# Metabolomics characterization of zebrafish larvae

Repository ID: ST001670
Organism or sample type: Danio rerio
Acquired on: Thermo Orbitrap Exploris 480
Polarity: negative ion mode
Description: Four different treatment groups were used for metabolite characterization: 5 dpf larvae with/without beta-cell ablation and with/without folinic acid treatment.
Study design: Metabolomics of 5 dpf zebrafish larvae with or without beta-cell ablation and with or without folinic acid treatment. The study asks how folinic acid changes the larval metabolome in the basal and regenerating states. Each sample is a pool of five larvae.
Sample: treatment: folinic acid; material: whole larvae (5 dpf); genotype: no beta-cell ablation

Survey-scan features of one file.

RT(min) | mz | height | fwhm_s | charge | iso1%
3.07 | 224.060 | 1.5e5 | 23 | - | -
3.07 | 294.082 | 1.4e5 | 15 | - | -
3.07 | 232.925 | 9.4e4 | 3 | - | -
3.07 | 236.953 | 7.0e4 | 6 | - | -
3.07 | 178.066 | 5.9e4 | 5 | - | -
3.08 | 277.156 | 2.1e5 | 5 | 1 | 16
3.08 | 308.062 | 1.2e5 | 25 | - | -
3.08 | 305.052 | 7.7e4 | 27 | - | -
3.09 | 87.009 | 4.8e5 | 9 | 1 | 6
3.10 | 248.005 | 1.6e5 | 36 | - | -
3.10 | 165.023 | 1.1e5 | 34 | - | -
3.10 | 284.934 | 1.1e5 | 28 | - | -
3.10 | 371.026 | 8.0e4 | 32 | - | -
3.10 | 774.530 | 5.7e4 | 16 | - | -
3.10 | 294.046 | 5.4e4 | 19 | - | -
3.11 | 888.564 | 9.2e4 | 27 | 1 | 25
3.11 | 173.009 | 7.7e4 | 53 | - | -
3.11 | 229.029 | 7.2e4 | 18 | - | -
3.12 | 302.945 | 7.1e4 | 31 | - | -
3.13 | 97.030 | 2.3e5 | 8 | - | -
3.15 | 88.004 | 4.0e5 | 39 | - | -
3.15 | 94.981 | 3.8e5 | 4 | - | -
3.18 | 164.035 | 1.1e5 | 26 | - | -
3.19 | 141.019 | 4.3e5 | 57 | - | -
3.19 | 862.558 | 2.8e5 | 30 | - | -
3.19 | 313.079 | 1.7e5 | 20 | 1 | 21
3.19 | 371.044 | 7.9e4 | 30 | - | -
3.19 | 339.088 | 5.4e4 | 34 | - | -
3.24 | 170.997 | 5.8e5 | 21 | - | -
3.24 | 97.030 | 2.4e5 | 11 | - | -
3.24 | 165.041 | 8.9e4 | 18 | - | -
3.24 | 179.038 | 8.6e4 | 29 | - | -
3.25 | 117.056 | 5.7e5 | 14 | - | -
3.25 | 119.017 | 5.5e4 | 32 | - | -
3.26 | 99.009 | 2.7e5 | 19 | - | -
3.26 | 274.039 | 6.3e4 | 15 | - | -
3.26 | 144.992 | 5.3e4 | 30 | - | -
3.27 | 79.030 | 3.2e5 | 5 | - | -
3.28 | 244.985 | 6.1e4 | 29 | - | -
3.28 | 318.940 | 5.9e4 | 25 | - | -
3.29 | 299.008 | 4.5e5 | 16 | - | -
3.29 | 331.035 | 2.4e5 | 16 | - | -
3.29 | 863.564 | 2.2e5 | 21 | - | -
3.29 | 313.024 | 9.9e4 | 16 | - | -
3.29 | 830.611 | 8.4e4 | 25 | - | -
3.29 | 403.070 | 7.4e4 | 32 | - | -
3.29 | 135.042 | 6.2e4 | 8 | - | -
3.29 | 335.099 | 5.7e4 | 21 | - | -
3.31 | 280.997 | 1.8e5 | 16 | - | -
3.31 | 176.039 | 6.6e4 | 24 | - | -
3.32 | 190.055 | 2.8e5 | 34 | 1 | 9
3.32 | 160.935 | 9.4e4 | 40 | - | -
3.32 | 105.038 | 8.2e4 | 21 | - | -
3.32 | 173.082 | 6.3e4 | 34 | - | -
3.32 | 162.982 | 6.0e4 | 45 | - | -
3.33 | 228.945 | 9.7e4 | 22 | - | -
3.33 | 421.081 | 9.6e4 | 31 | - | -
3.35 | 320.956 | 1.2e5 | 14 | - | -
3.36 | 137.986 | 7.1e4 | 45 | - | -
3.36 | 134.036 | 5.7e4 | 25 | - | -
3.37 | 280.031 | 2.8e5 | 31 | - | -
3.37 | 271.166 | 1.8e5 | 19 | - | -
3.37 | 829.608 | 1.4e5 | 28 | - | -
3.37 | 775.550 | 1.3e5 | 27 | - | -
3.37 | 348.076 | 7.7e4 | 19 | - | -
3.37 | 150.020 | 6.9e4 | 18 | - | -
3.37 | 395.047 | 6.6e4 | 14 | - | -
3.39 | 117.056 | 6.0e5 | 16 | - | -
3.39 | 79.030 | 3.6e5 | 5 | - | -
3.39 | 106.041 | 2.5e5 | 18 | - | -
3.39 | 298.042 | 1.8e5 | 32 | - | -
3.39 | 321.083 | 9.4e4 | 18 | - | -
3.39 | 864.569 | 8.7e4 | 30 | - | -
3.39 | 174.982 | 7.5e4 | 36 | - | -
3.39 | 832.607 | 7.2e4 | 28 | - | -
3.40 | 99.009 | 3.8e5 | 8 | - | -
3.41 | 132.047 | 2.4e5 | 18 | - | -
3.41 | 352.013 | 9.9e4 | 31 | - | -
3.43 | 104.025 | 3.1e5 | 27 | - | -
3.43 | 268.167 | 2.2e5 | 22 | 1 | 24
3.44 | 199.025 | 2.2e5 | 37 | - | -
3.44 | 311.296 | 1.6e5 | 18 | 1 | 27
3.45 | 612.330 | 2.4e5 | 14 | - | -
3.45 | 789.548 | 2.1e5 | 23 | - | -
3.45 | 566.346 | 1.6e5 | 12 | 1 | 27
3.45 | 610.334 | 1.5e5 | 16 | 1 | 40
3.45 | 626.346 | 1.0e5 | 21 | 1 | 36
3.45 | 384.250 | 7.4e4 | 14 | - | -
3.45 | 776.553 | 7.1e4 | 19 | - | -
3.45 | 122.073 | 5.4e4 | 31 | - | -
3.48 | 99.009 | 5.4e5 | 5 | - | -
3.48 | 227.202 | 5.4e4 | 8 | - | -
3.49 | 609.331 | 4.2e5 | 15 | - | -
3.49 | 788.545 | 4.2e5 | 24 | - | -
3.50 | 218.039 | 1.7e5 | 33 | - | -
3.50 | 153.869 | 1.5e5 | 14 | - | -
3.50 | 155.866 | 9.3e4 | 18 | - | -
3.50 | 280.036 | 6.8e4 | 4 | - | -
3.50 | 157.014 | 6.3e4 | 29 | - | -
3.50 | 867.529 | 5.8e4 | 15 | 1 | 56
3.51 | 117.046 | 1.9e5 | 57 | - | -
3.52 | 129.019 | 2.7e5 | 32 | - | -
3.52 | 132.900 | 2.1e5 | 18 | - | -
3.52 | 218.970 | 1.8e5 | 15 | - | -
3.52 | 381.251 | 1.1e5 | 14 | - | -
3.52 | 197.032 | 1.1e5 | 34 | - | -
3.52 | 470.130 | 9.6e4 | 14 | 1 | 31
3.52 | 438.104 | 7.7e4 | 15 | - | -
3.52 | 790.551 | 6.7e4 | 25 | - | -
3.53 | 261.138 | 4.3e5 | 16 | 1 | 13
3.53 | 563.347 | 3.1e5 | 18 | 1 | 28
3.53 | 196.029 | 8.4e4 | 14 | - | -
3.53 | 398.062 | 6.3e4 | 7 | - | -
3.55 | 220.986 | 4.0e5 | 32 | - | -
3.55 | 211.061 | 3.0e5 | 60 | - | -
3.55 | 214.028 | 1.6e5 | 12 | - | -
3.56 | 175.001 | 1.2e5 | 38 | - | -
3.56 | 289.068 | 9.6e4 | 16 | - | -
3.57 | 116.929 | 5.5e5 | 3 | - | -
3.57 | 130.957 | 3.2e5 | 38 | - | -
3.57 | 173.004 | 3.0e5 | 38 | - | -
3.57 | 221.030 | 1.7e5 | 21 | - | -
3.57 | 268.023 | 1.1e5 | 31 | - | -
3.57 | 580.362 | 9.2e4 | 14 | - | -
3.57 | 279.039 | 7.1e4 | 9 | - | -
3.58 | 88.004 | 4.0e5 | 6 | - | -
3.58 | 364.098 | 3.2e5 | 18 | - | -
3.58 | 604.296 | 3.0e5 | 10 | - | -
3.58 | 240.000 | 2.6e5 | 33 | - | -
3.58 | 269.007 | 2.5e5 | 25 | - | -
3.58 | 293.055 | 2.0e5 | 18 | - | -
3.58 | 166.018 | 1.6e5 | 14 | - | -
3.58 | 167.837 | 1.3e5 | 14 | - | -
3.58 | 862.503 | 8.6e4 | 18 | 1 | 44
3.58 | 782.476 | 6.3e4 | 12 | - | -
3.58 | 355.091 | 5.9e4 | 9 | - | -
3.59 | 94.925 | 3.5e5 | 7 | - | -
3.59 | 104.025 | 3.1e5 | 4 | - | -
3.59 | 315.075 | 1.1e5 | 8 | - | -
3.59 | 559.316 | 1.1e5 | 12 | - | -
3.59 | 271.004 | 1.0e5 | 31 | - | -
3.59 | 210.077 | 8.0e4 | 14 | - | -
3.59 | 379.081 | 5.9e4 | 30 | - | -
3.59 | 514.307 | 5.7e4 | 6 | - | -
3.59 | 329.055 | 5.4e4 | 5 | - | -
3.61 | 92.928 | 5.8e5 | 18 | - | -
3.61 | 135.895 | 4.2e5 | 20 | 1 | 8
3.61 | 254.015 | 2.6e5 | 25 | - | -
3.61 | 117.019 | 1.3e5 | 33 | - | -
3.61 | 332.059 | 1.1e5 | 18 | - | -
3.61 | 144.923 | 9.1e4 | 9 | - | -
3.61 | 578.282 | 5.4e4 | 13 | - | -
3.62 | 79.030 | 5.0e5 | 14 | 1 | 7
3.62 | 603.305 | 2.9e5 | 12 | - | -
3.62 | 215.129 | 2.3e5 | 40 | 1 | 14
3.62 | 201.004 | 2.2e5 | 68 | - | -
3.62 | 222.983 | 1.5e5 | 20 | - | -
3.62 | 377.084 | 1.5e5 | 30 | - | -
3.62 | 132.954 | 1.1e5 | 26 | - | -
3.62 | 236.981 | 9.6e4 | 24 | - | -
3.62 | 605.301 | 9.3e4 | 12 | - | -
3.62 | 171.832 | 8.2e4 | 15 | - | -
3.62 | 108.902 | 7.9e4 | 15 | - | -
3.62 | 96.922 | 7.5e4 | 29 | - | -
3.62 | 365.102 | 6.4e4 | 10 | - | -
3.62 | 295.052 | 5.6e4 | 18 | - | -
3.64 | 222.063 | 7.4e4 | 20 | - | -
3.64 | 250.996 | 6.2e4 | 19 | - | -
3.64 | 371.105 | 5.7e4 | 33 | - | -
3.65 | 558.312 | 3.9e5 | 9 | - | -
3.65 | 524.278 | 3.6e5 | 20 | - | -
3.65 | 208.935 | 2.6e5 | 21 | - | -
3.65 | 194.906 | 2.1e5 | 11 | - | -
3.65 | 860.500 | 1.9e5 | 14 | 1 | 50
3.65 | 210.932 | 1.2e5 | 15 | - | -
3.65 | 823.581 | 8.0e4 | 28 | - | -
3.65 | 224.999 | 7.8e4 | 33 | - | -
3.65 | 286.912 | 7.1e4 | 10 | - | -
3.65 | 275.036 | 6.0e4 | 10 | - | -
3.65 | 217.029 | 5.6e4 | 29 | - | -
3.66 | 372.304 | 1.5e5 | 16 | 1 | 27
3.66 | 582.333 | 6.0e4 | 11 | - | -
3.66 | 591.378 | 5.6e4 | 19 | - | -
3.67 | 584.349 | 3.2e5 | 11 | 1 | 40
3.67 | 464.315 | 1.2e5 | 10 | 1 | 32
3.68 | 80.975 | 2.3e5 | 8 | - | -
3.68 | 576.286 | 1.5e5 | 16 | - | -
3.70 | 436.283 | 5.1e5 | 12 | 1 | 25
3.74 | 185.004 | 1.4e5 | 29 | - | -
3.75 | 314.066 | 9.1e4 | 29 | - | -
3.75 | 94.991 | 8.1e4 | 16 | - | -
3.75 | 568.362 | 5.4e4 | 10 | - | -
3.76 | 525.282 | 1.2e5 | 20 | - | -
3.76 | 612.380 | 1.0e5 | 9 | - | -
3.76 | 572.349 | 7.7e4 | 8 | - | -
3.77 | 554.302 | 4.0e5 | 18 | 1 | 32
3.77 | 183.007 | 3.8e5 | 24 | - | -
3.77 | 544.318 | 3.2e5 | 9 | 1 | 34
3.77 | 565.362 | 2.1e5 | 9 | 1 | 27
3.77 | 554.345 | 1.7e5 | 13 | - | -
3.77 | 822.578 | 1.7e5 | 26 | - | -
3.77 | 540.331 | 1.4e5 | 12 | 1 | 30
3.77 | 140.976 | 1.2e5 | 12 | - | -
3.77 | 178.859 | 8.6e4 | 23 | - | -
3.77 | 526.292 | 7.4e4 | 5 | - | -
3.77 | 824.578 | 7.3e4 | 18 | - | -
3.77 | 582.378 | 6.3e4 | 9 | - | -
3.77 | 182.862 | 5.9e4 | 25 | - | -
3.77 | 462.989 | 5.4e4 | 10 | - | -
3.78 | 537.331 | 5.3e5 | 13 | 1 | 31
3.78 | 528.286 | 1.2e5 | 14 | 1 | 38
3.78 | 221.081 | 1.2e5 | 30 | - | -
3.79 | 102.010 | 2.0e5 | 67 | - | -
3.79 | 134.865 | 1.2e5 | 26 | - | -
3.79 | 659.056 | 8.7e4 | 16 | 1 | 49
3.81 | 241.030 | 2.0e5 | 31 | - | -
3.81 | 546.316 | 1.3e5 | 10 | - | -
3.81 | 277.007 | 7.7e4 | 31 | - | -
3.81 | 837.507 | 7.6e4 | 8 | 2 | 95
3.82 | 82.972 | 1.5e5 | 16 | - | -
3.82 | 142.973 | 1.4e5 | 11 | - | -
3.83 | 92.928 | 4.5e5 | 3 | - | -
3.83 | 158.939 | 2.1e5 | 14 | - | -
3.83 | 72.943 | 1.8e5 | 13 | - | -
3.83 | 70.946 | 1.6e5 | 13 | - | -
3.83 | 193.979 | 7.5e4 | 11 | - | -
3.83 | 87.973 | 6.3e4 | 7 | - | -
3.83 | 197.973 | 5.6e4 | 13 | - | -
3.83 | 504.310 | 5.4e4 | 10 | - | -
3.83 | 193.035 | 5.3e4 | 17 | - | -
3.84 | 80.975 | 2.7e5 | 14 | - | -
3.84 | 195.976 | 1.3e5 | 11 | - | -
3.84 | 243.028 | 1.1e5 | 32 | - | -
3.84 | 257.064 | 1.1e5 | 26 | - | -
3.84 | 586.366 | 8.3e4 | 12 | - | -
3.84 | 588.260 | 5.6e4 | 17 | - | -
3.84 | 555.349 | 5.5e4 | 8 | - | -
3.84 | 179.860 | 5.4e4 | 26 | - | -
3.85 | 124.991 | 1.8e5 | 3 | - | -
3.85 | 99.926 | 7.1e4 | 8 | - | -
3.86 | 71.014 | 8.7e4 | 14 | - | -
3.88 | 506.325 | 4.0e5 | 9 | 1 | 26
3.88 | 141.019 | 3.3e5 | 7 | - | -
3.88 | 479.297 | 1.4e5 | 8 | - | -
3.88 | 132.868 | 1.4e5 | 28 | - | -
3.88 | 220.971 | 7.8e4 | 5 | - | -
3.88 | 132.946 | 7.7e4 | 26 | - | -
3.88 | 498.263 | 6.5e4 | 6 | - | -
3.90 | 889.517 | 1.5e5 | 13 | - | -
3.90 | 176.859 | 7.1e4 | 26 | - | -
3.90 | 838.513 | 7.0e4 | 11 | - | -
3.90 | 153.004 | 5.7e4 | 16 | - | -
3.91 | 124.991 | 4.6e5 | 3 | - | -
3.91 | 516.323 | 1.6e5 | 6 | - | -
3.91 | 516.286 | 6.8e4 | 12 | - | -
3.92 | 478.294 | 5.0e5 | 9 | - | -
3.92 | 85.029 | 2.7e5 | 3 | - | -
3.92 | 120.032 | 2.5e5 | 16 | - | -
3.92 | 495.329 | 7.1e4 | 5 | - | -
3.92 | 177.023 | 6.9e4 | 35 | - | -
3.93 | 88.004 | 3.3e5 | 9 | - | -
3.93 | 190.039 | 7.0e4 | 26 | - | -
3.94 | 92.928 | 5.7e5 | 8 | - | -
3.94 | 332.045 | 3.5e5 | 7 | 1 | 17
3.94 | 115.004 | 1.2e5 | 12 | - | -
3.94 | 328.045 | 1.2e5 | 16 | - | -
3.94 | 145.014 | 1.1e5 | 31 | - | -
3.94 | 343.072 | 1.1e5 | 10 | - | -
3.94 | 177.860 | 9.9e4 | 26 | - | -
3.94 | 476.278 | 9.2e4 | 7 | - | -
3.94 | 178.087 | 7.8e4 | 14 | - | -
3.94 | 461.113 | 6.9e4 | 12 | - | -
3.94 | 95.014 | 6.5e4 | 10 | - | -
3.94 | 241.012 | 5.9e4 | 25 | - | -
3.94 | 329.055 | 5.9e4 | 10 | - | -
3.94 | 167.035 | 5.7e4 | 27 | - | -
3.94 | 195.044 | 5.4e4 | 8 | - | -
3.95 | 258.054 | 6.0e5 | 9 | 1 | 15
3.95 | 152.002 | 4.9e5 | 8 | - | -
3.95 | 233.030 | 4.2e5 | 38 | - | -
3.95 | 356.099 | 4.1e5 | 14 | 1 | 18
3.95 | 887.519 | 3.9e5 | 14 | 1 | 86
3.95 | 378.077 | 2.8e5 | 7 | - | -
3.95 | 489.302 | 2.7e5 | 34 | - | -
3.95 | 466.294 | 2.5e5 | 5 | 1 | 23
3.95 | 508.341 | 2.5e5 | 6 | 1 | 37
3.95 | 441.080 | 2.5e5 | 7 | 1 | 18
3.95 | 223.001 | 2.0e5 | 33 | - | -
3.95 | 494.325 | 1.7e5 | 7 | - | -
3.95 | 232.048 | 1.7e5 | 26 | - | -
3.95 | 169.834 | 1.6e5 | 10 | - | -
3.95 | 112.999 | 1.6e5 | 11 | - | -
3.95 | 180.067 | 1.5e5 | 12 | - | -
3.95 | 251.081 | 1.4e5 | 7 | - | -
3.95 | 300.040 | 1.1e5 | 8 | - | -
3.95 | 192.067 | 1.1e5 | 8 | - | -
3.95 | 277.060 | 9.2e4 | 28 | - | -
3.95 | 205.035 | 8.0e4 | 10 | - | -
3.95 | 210.077 | 7.6e4 | 7 | - | -
3.95 | 212.067 | 7.5e4 | 8 | - | -
3.95 | 208.061 | 7.4e4 | 25 | - | -
3.95 | 171.831 | 6.9e4 | 14 | - | -
3.95 | 352.013 | 6.6e4 | 8 | - | -
3.95 | 538.268 | 6.0e4 | 6 | - | -
3.95 | 890.520 | 5.5e4 | 17 | - | -
3.95 | 302.066 | 5.5e4 | 18 | - | -
3.96 | 116.929 | 5.3e5 | 17 | - | -
3.96 | 85.030 | 2.9e5 | 3 | - | -
3.96 | 199.011 | 2.1e5 | 10 | - | -
3.96 | 277.096 | 1.9e5 | 19 | 1 | 18
3.96 | 116.024 | 1.7e5 | 19 | - | -
3.96 | 210.044 | 1.5e5 | 12 | - | -
3.96 | 183.056 | 1.2e5 | 15 | - | -
3.96 | 183.016 | 1.2e5 | 15 | - | -
3.96 | 87.020 | 1.0e5 | 7 | - | -
3.96 | 254.045 | 7.3e4 | 29 | - | -
3.96 | 443.168 | 5.7e4 | 7 | - | -
3.96 | 136.026 | 5.5e4 | 14 | - | -
3.98 | 137.036 | 3.4e5 | 11 | 1 | 7
3.98 | 103.015 | 9.7e4 | 6 | - | -
3.99 | 255.028 | 3.6e5 | 35 | - | -
3.99 | 186.114 | 2.4e5 | 20 | - | -
3.99 | 111.020 | 9.4e4 | 22 | - | -
4.00 | 141.019 | 2.1e5 | 3 | - | -
4.00 | 138.067 | 1.6e5 | 40 | - | -
4.00 | 257.025 | 1.2e5 | 33 | - | -
4.00 | 237.017 | 1.1e5 | 35 | - | -
4.01 | 154.026 | 3.9e5 | 14 | - | -
4.01 | 153.869 | 1.8e5 | 10 | - | -
4.01 | 373.078 | 1.3e5 | 16 | - | -
4.01 | 242.123 | 1.1e5 | 27 | - | -
4.02 | 166.103 | 5.6e5 | 16 | - | -
4.02 | 381.251 | 1.7e5 | 12 | - | -
4.02 | 155.866 | 9.4e4 | 16 | - | -
4.02 | 280.036 | 9.2e4 | 10 | - | -
4.02 | 341.051 | 7.0e4 | 12 | - | -
4.03 | 162.023 | 2.0e5 | 16 | - | -
4.04 | 893.544 | 2.5e5 | 16 | - | -
4.05 | 115.040 | 2.0e5 | 16 | - | -
4.05 | 102.957 | 7.1e4 | 22 | - | -
4.05 | 398.062 | 5.9e4 | 20 | - | -
4.07 | 85.030 | 2.5e5 | 14 | - | -
4.07 | 166.051 | 2.3e5 | 15 | - | -
4.07 | 896.544 | 1.4e5 | 12 | 1 | 55
4.07 | 384.250 | 1.2e5 | 10 | 1 | 21
4.07 | 587.231 | 9.7e4 | 16 | - | -
4.07 | 168.037 | 9.1e4 | 16 | - | -
4.07 | 152.083 | 5.6e4 | 30 | - | -
4.08 | 278.090 | 4.7e5 | 32 | - | -
4.08 | 153.086 | 3.3e5 | 61 | - | -
4.08 | 894.548 | 1.6e5 | 15 | - | -
4.08 | 490.306 | 8.2e4 | 34 | - | -
4.09 | 165.099 | 6.5e4 | 14 | - | -
4.11 | 88.004 | 4.4e5 | 15 | - | -
4.11 | 112.015 | 6.3e4 | 42 | - | -
4.12 | 79.030 | 4.5e5 | 13 | - | -
4.13 | 116.929 | 5.6e5 | 14 | - | -
4.13 | 193.086 | 3.0e5 | 21 | - | -
4.15 | 103.015 | 9.9e4 | 15 | - | -
4.16 | 131.010 | 6.6e4 | 12 | - | -
4.17 | 120.032 | 2.4e5 | 11 | - | -
4.17 | 202.091 | 5.5e4 | 22 | - | -
4.18 | 141.020 | 1.4e5 | 6 | - | -
4.19 | 101.024 | 2.0e5 | 23 | - | -
4.19 | 187.072 | 6.2e4 | 19 | - | -
4.23 | 159.030 | 1.4e5 | 38 | - | -
4.23 | 277.086 | 1.2e5 | 28 | - | -
4.23 | 497.335 | 1.1e5 | 16 | - | -
4.23 | 274.068 | 6.1e4 | 14 | - | -
4.24 | 201.040 | 2.1e5 | 37 | - | -
4.24 | 109.986 | 9.6e4 | 24 | - | -
4.24 | 239.060 | 7.8e4 | 26 | - | -
4.26 | 104.025 | 3.2e5 | 42 | - | -
4.26 | 259.112 | 1.2e5 | 40 | - | -
4.26 | 105.038 | 1.1e5 | 46 | - | -
4.26 | 244.046 | 9.2e4 | 37 | - | -
4.26 | 137.986 | 7.6e4 | 27 | - | -
4.27 | 494.335 | 2.0e5 | 33 | - | -
4.27 | 869.545 | 5.4e4 | 24 | - | -
4.28 | 106.041 | 1.6e5 | 98 | - | -
4.28 | 313.079 | 8.6e4 | 20 | - | -
4.29 | 165.041 | 1.9e5 | 25 | - | -
4.29 | 514.325 | 7.9e4 | 27 | 1 | 30
4.31 | 79.030 | 5.0e5 | 6 | - | -
4.31 | 141.019 | 1.4e5 | 14 | - | -
4.32 | 174.964 | 7.5e4 | 20 | - | -
4.33 | 637.364 | 7.3e4 | 25 | - | -
4.33 | 247.046 | 5.7e4 | 26 | - | -
4.34 | 495.338 | 6.1e4 | 22 | - | -
4.35 | 201.113 | 3.2e5 | 24 | - | -
4.35 | 115.015 | 9.8e4 | 19 | - | -
4.35 | 118.016 | 6.8e4 | 8 | - | -
4.36 | 201.027 | 2.4e5 | 20 | - | -
4.37 | 266.015 | 8.7e4 | 21 | - | -
4.37 | 292.022 | 6.6e4 | 22 | - | -
4.38 | 354.040 | 6.5e4 | 18 | - | -
4.38 | 238.913 | 5.4e4 | 25 | - | -
4.40 | 104.025 | 3.6e5 | 6 | - | -
4.40 | 420.098 | 3.4e5 | 16 | 1 | 19
4.40 | 333.989 | 9.5e4 | 12 | - | -
